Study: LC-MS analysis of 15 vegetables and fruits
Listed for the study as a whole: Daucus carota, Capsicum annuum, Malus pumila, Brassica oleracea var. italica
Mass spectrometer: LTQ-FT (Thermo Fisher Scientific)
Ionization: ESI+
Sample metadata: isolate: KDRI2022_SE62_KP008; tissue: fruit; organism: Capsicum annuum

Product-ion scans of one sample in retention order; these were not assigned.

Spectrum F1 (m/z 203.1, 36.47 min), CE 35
• 156.9 → 100
• 112.9 → 29
• 129.0 → 5
• 127.0 → 4
• 113.9 → 3
• 173.0 → 3
• 185.1 → 2

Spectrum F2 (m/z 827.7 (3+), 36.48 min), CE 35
• 784.4 → 100
• 914.4 → 94
• 775.5 → 91
• 785.4 → 85
• 848.8 → 29
• 1062.1 → 28
• 1147.6 → 28
• 1148.2 → 25
• 1112.4 → 24
• 1567.5 → 22
• 1013.4 → 21
• 1139.1 → 20
• 945.3 → 20
• 728.4 → 19
• 769.3 → 18
• 734.8 → 16
• 708.0 → 16
• 898.4 → 16

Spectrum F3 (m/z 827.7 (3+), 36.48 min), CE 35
• 1060.9 → 100
• 945.0 → 94
• 1061.6 → 85
• 1045.4 → 72
• 1111.8 → 51
• 707.6 → 46
• 784.3 → 44
• 1219.1 → 42
• 775.2 → 42
• 977.6 → 39
• 1139.1 → 35
• 1062.2 → 29
• 848.8 → 25
• 541.7 → 24
• 790.7 → 22
• 945.9 → 22
• 914.3 → 21
• 1002.4 → 20

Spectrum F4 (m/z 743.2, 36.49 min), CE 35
• 303.1 → 100
• 449.0 → 49
• 465.1 → 48
• 580.0 → 37
• 685.7 → 36
• 581.0 → 31
• 596.9 → 23
• 683.4 → 22
• 611.1 → 22
• 308.1 → 20
• 699.8 → 20
• 707.2 → 19
• 684.2 → 17
• 725.3 → 16
• 435.0 → 13
• 563.0 → 12
• 708.0 → 11
• 431.2 → 11

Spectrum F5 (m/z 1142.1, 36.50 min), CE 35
• 1107.2 → 100
• 1112.8 → 80
• 1102.0 → 65
• 1106.1 → 32
• 1109.2 → 29
• 1116.3 → 28
• 1103.6 → 25
• 1080.0 → 22
• 1074.2 → 21
• 1114.3 → 20
• 1043.0 → 20
• 1090.1 → 18
• 1086.0 → 14
• 1072.4 → 14
• 1091.3 → 13
• 1068.4 → 12
• 1082.6 → 12
• 1100.0 → 12

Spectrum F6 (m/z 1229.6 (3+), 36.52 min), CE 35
• 1671.9 → 100
• 1538.9 → 80
• 1158.2 → 60
• 1538.1 → 56
• 1671.2 → 51
• 1354.3 → 22
• 1181.8 → 15
• 1603.1 → 13
• 1638.4 → 13
• 1366.9 → 12
• 1565.3 → 9
• 610.4 → 8
• 1389.9 → 7
• 1308.8 → 7
• 1182.8 → 6
• 1114.7 → 6
• 978.3 → 6
• 1425.4 → 6

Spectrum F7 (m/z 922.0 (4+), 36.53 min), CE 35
• 1114.4 → 100
• 1115.0 → 44
• 868.9 → 28
• 1051.4 → 16
• 1115.9 → 15
• 995.8 → 14
• 1432.2 → 13
• 1158.2 → 13
• 1082.1 → 12
• 873.8 → 12
• 1108.7 → 11
• 1102.3 → 11
• 1105.4 → 11
• 1324.1 → 10
• 1008.8 → 10
• 876.9 → 10
• 1450.2 → 10
• 1037.9 → 9

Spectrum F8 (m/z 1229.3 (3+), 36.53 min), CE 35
• 1671.5 → 100
• 1538.4 → 92
• 1158.0 → 46
• 1638.4 → 17
• 1602.9 → 14
• 1366.9 → 9
• 1354.0 → 9
• 1564.9 → 9
• 1181.7 → 8
• 1354.7 → 7
• 1308.8 → 7
• 978.5 → 6
• 610.3 → 5
• 1389.7 → 5
• 1043.7 → 5
• 1182.7 → 5
• 1672.5 → 5
• 1593.9 → 5

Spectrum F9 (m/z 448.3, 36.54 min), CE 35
• 227.1 → 100
• 286.1 → 60
• 389.1 → 37
• 165.0 → 17
• 353.2 → 7
• 371.2 → 7
• 136.9 → 4
• 183.0 → 4
• 335.0 → 3
• 269.1 → 2
• 209.0 → 2

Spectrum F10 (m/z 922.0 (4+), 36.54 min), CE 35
• 1114.3 → 100
• 868.3 → 99
• 811.3 → 53
• 1220.7 → 46
• 886.1 → 44
• 1023.8 → 43
• 1039.7 → 42
• 761.3 → 41
• 846.3 → 38
• 1099.3 → 38
• 1062.3 → 37
• 835.9 → 35
• 455.3 → 32
• 1186.2 → 32
• 864.5 → 31
• 910.1 → 29
• 1332.6 → 29
• 1028.2 → 29

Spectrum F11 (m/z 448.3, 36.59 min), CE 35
• 227.1 → 100
• 286.1 → 63
• 389.2 → 34
• 165.0 → 15
• 353.2 → 6
• 371.1 → 5
• 137.0 → 4
• 183.0 → 4
• 335.1 → 3
• 209.0 → 3
• 269.2 → 2

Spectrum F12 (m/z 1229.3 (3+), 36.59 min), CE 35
• 1671.5 → 100
• 1538.3 → 96
• 1158.0 → 35
• 1354.3 → 13
• 1638.4 → 12
• 1603.0 → 12
• 1181.7 → 9
• 1308.8 → 7
• 1389.9 → 6
• 1366.6 → 6
• 610.4 → 5
• 1565.3 → 5
• 978.4 → 4
• 1367.3 → 4
• 1108.6 → 4
• 1621.7 → 4
• 1180.1 → 4
• 1593.7 → 3
